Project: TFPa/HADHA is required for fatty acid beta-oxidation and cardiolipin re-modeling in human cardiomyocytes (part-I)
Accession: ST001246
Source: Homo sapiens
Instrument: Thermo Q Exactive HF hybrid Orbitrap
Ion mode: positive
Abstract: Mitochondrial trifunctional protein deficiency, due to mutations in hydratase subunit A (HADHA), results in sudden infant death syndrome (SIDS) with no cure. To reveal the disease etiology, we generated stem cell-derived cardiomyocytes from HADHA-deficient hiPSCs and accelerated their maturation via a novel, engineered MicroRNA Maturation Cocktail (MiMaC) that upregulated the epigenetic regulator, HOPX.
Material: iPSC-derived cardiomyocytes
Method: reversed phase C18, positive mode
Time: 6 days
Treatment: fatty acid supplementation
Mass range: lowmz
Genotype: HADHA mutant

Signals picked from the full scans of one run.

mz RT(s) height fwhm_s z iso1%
238.141 27 3.6e5 2 - -
133.076 27 3.3e5 2 - -
412.267 27 3.2e5 2 1 16
254.175 27 2.8e5 2 - -
138.128 27 2.7e5 3 - -
170.154 27 2.5e5 2 - -
368.242 27 2.3e5 3 - -
387.285 27 2.2e5 2 - -
435.343 27 1.9e5 2 - -
364.209 27 1.8e5 1 - -
228.159 27 1.7e5 2 - -
211.133 27 1.6e5 3 - -
141.000 28 2.0e6 15 - -
156.077 28 7.4e5 5 1 9
280.190 28 5.4e5 3 - -
235.217 28 5.4e5 1 - -
295.238 28 4.9e5 2 - -
332.243 28 4.4e5 3 - -
389.301 28 4.4e5 2 - -
239.164 28 3.5e5 4 - -
288.217 28 3.4e5 2 - -
242.175 28 3.4e5 2 - -
159.030 28 3.2e5 9 - -
370.258 28 2.7e5 2 - -
231.206 28 1.9e5 1 - -
327.214 28 1.8e5 2 - -
210.149 28 1.6e5 2 - -
212.165 28 1.9e6 2 - -
230.175 28 1.6e6 2 - -
348.274 28 9.4e5 2 1 17
275.233 28 8.6e5 1 - -
325.198 28 7.7e5 3 - -
252.157 28 5.9e5 2 - -
221.153 28 4.0e5 2 - -
367.132 28 3.2e5 2 - -
200.070 28 2.3e5 2 - -
249.185 28 2.0e5 3 - -
352.247 28 1.8e5 5 - -
231.170 28 1.7e5 2 - -
339.157 28 1.7e5 2 - -
135.084 28 1.6e5 10 - -
309.253 28 1.1e6 2 1 18
423.249 28 6.6e5 3 1 27
285.206 28 6.2e5 3 1 28
386.189 28 5.2e5 2 1 23
267.195 28 3.9e5 6 1 21
200.164 28 3.9e5 2 - -
259.147 28 3.4e5 12 - -
251.185 28 3.3e5 2 - -
217.107 28 2.9e5 1 - -
214.074 28 2.8e5 7 - -
146.980 28 2.4e5 11 - -
167.107 28 2.2e5 4 - -
304.248 28 2.0e5 2 - -
223.169 28 1.6e5 4 - -
323.183 29 1.3e6 3 1 17
216.195 29 7.0e5 2 - -
144.982 29 5.0e5 11 - -
233.078 29 3.1e5 2 - -
274.201 29 2.8e5 5 - -
311.146 29 2.8e5 2 - -
241.179 29 2.4e5 3 - -
232.154 29 2.4e5 3 - -
238.178 29 1.6e5 2 - -
265.180 29 5.1e5 2 1 18
302.232 29 4.3e5 4 1 32
229.141 29 4.1e5 2 - -
306.191 29 2.8e5 3 - -
328.248 29 2.3e5 4 - -
183.092 29 1.6e5 2 - -
252.217 30 1.5e6 2 1 13
307.238 30 5.3e5 2 - -
131.107 30 4.7e5 2 - -
288.228 30 4.0e5 2 - -
180.175 30 3.1e5 2 - -
331.295 30 2.6e5 2 - -
358.258 30 1.6e5 3 - -
376.175 30 2.0e6 2 1 21
359.149 30 6.6e5 2 1 26
214.179 30 2.8e5 3 - -
125.986 30 2.7e5 11 - -
381.131 30 2.4e5 2 - -
460.269 30 1.9e5 6 - -
323.269 31 3.3e5 2 - -
224.128 31 2.1e5 2 - -
316.248 32 6.2e5 2 - -
167.013 32 2.4e5 8 - -
364.233 32 2.0e5 2 - -
258.206 32 1.6e5 1 - -
360.274 32 6.2e5 2 - -
321.254 32 3.4e5 4 - -
228.196 33 1.2e6 3 1 14
280.190 33 2.5e5 2 - -
269.211 33 1.9e5 2 1 24
257.168 33 4.0e5 2 - -
273.254 33 3.8e5 3 1 20
290.074 33 3.8e5 2 - -
250.178 33 3.6e5 3 - -
261.110 33 2.9e5 2 - -
239.128 33 2.5e5 2 - -
163.075 33 2.4e5 2 - -
439.353 33 1.9e5 1 - -
284.185 33 1.8e5 2 - -
330.264 34 2.7e5 5 1 21
283.180 34 2.4e5 5 - -
342.228 34 3.5e5 2 - -
368.279 34 3.3e5 3 1 25
340.248 34 3.3e5 3 1 19
296.258 34 2.6e5 6 1 23
288.922 34 1.8e5 8 - -
273.091 34 1.8e5 2 - -
359.327 34 1.7e5 5 - -
345.203 35 3.4e5 3 1 22
366.264 35 2.9e5 10 - -
305.211 35 2.2e5 2 - -
342.264 35 1.6e5 2 - -
272.222 35 5.4e5 2 - -
334.235 35 4.2e5 3 1 19
357.311 35 3.5e5 3 - -
351.300 35 3.2e5 2 1 23
254.211 35 3.0e5 2 - -
432.237 35 2.6e5 3 1 22
294.243 36 5.4e5 4 1 18
282.206 36 3.6e5 2 - -
220.934 36 2.0e5 9 - -
312.253 36 1.9e5 3 1 14
278.893 36 1.9e5 8 - -
269.202 36 5.5e5 4 1 27
129.102 36 4.3e5 11 - -
336.251 36 3.4e5 4 1 19
302.144 36 3.3e5 9 - -
314.269 36 2.5e5 2 - -
386.289 37 4.8e5 2 - -
301.216 37 2.0e5 2 - -
420.297 37 1.2e6 2 - -
444.295 37 1.1e6 2 - -
505.410 37 5.6e5 3 - -
383.958 38 1.3e6 2 - -
435.332 38 1.1e6 2 - -
407.301 38 1.1e6 2 - -
419.301 38 1.0e6 1 - -
192.131 38 7.5e5 2 - -
160.023 38 3.1e5 3 - -
225.196 38 1.8e6 2 - -
310.237 38 2.7e5 6 - -
125.107 39 2.4e5 15 - -
368.279 39 6.6e5 1 - -
274.274 39 2.9e5 2 - -
460.269 40 1.7e6 2 - -
432.238 40 1.3e6 2 1 30
415.211 40 1.0e6 2 - -
388.306 41 1.4e6 2 1 19
146.063 41 1.7e5 6 - -
407.302 41 1.6e6 2 1 24
257.222 41 2.2e5 2 - -
270.106 42 2.4e5 2 - -
363.262 42 1.3e6 1 - -
216.196 42 3.5e5 1 - -
268.194 43 1.3e6 21 - -
214.252 43 8.7e5 1 - -
442.400 43 7.5e5 2 - -
385.317 43 6.9e5 2 1 23
288.290 43 5.2e5 3 1 22
339.228 43 3.0e5 3 - -
125.986 43 2.6e5 19 - -
167.013 43 2.1e5 24 - -
146.980 43 2.0e5 48 - -
283.180 43 1.6e5 26 - -
316.285 43 1.3e6 2 1 20
361.342 43 1.0e6 2 1 19
338.266 43 7.8e5 2 1 21
298.274 43 5.1e5 3 1 15
384.286 43 2.5e5 3 - -
241.173 44 1.7e6 1 - -
214.101 44 6.4e5 13 - -
363.300 44 2.0e5 2 - -
414.321 44 1.8e6 1 - -
230.248 44 9.4e5 1 - -
227.200 44 3.1e5 2 - -
270.242 44 2.4e5 2 - -
427.247 44 2.2e5 2 - -
314.269 44 2.0e5 3 - -
292.226 44 1.7e5 1 - -
359.326 44 1.7e5 3 - -
460.363 44 1.7e5 2 - -
493.375 45 1.0e6 1 1 28
437.312 45 1.0e6 1 - -
294.243 45 9.5e5 2 1 15
313.321 45 8.1e5 1 - -
340.295 45 7.3e5 2 1 16
261.221 45 5.3e5 2 - -
383.363 45 3.0e5 4 - -
280.263 45 2.9e5 2 - -
296.258 45 2.7e5 2 1 9
396.311 45 2.6e5 1 - -
272.258 45 2.5e5 3 - -
339.300 45 2.4e5 2 - -
343.332 45 2.0e5 1 - -
305.259 45 1.9e5 2 - -
440.337 45 1.7e5 1 - -
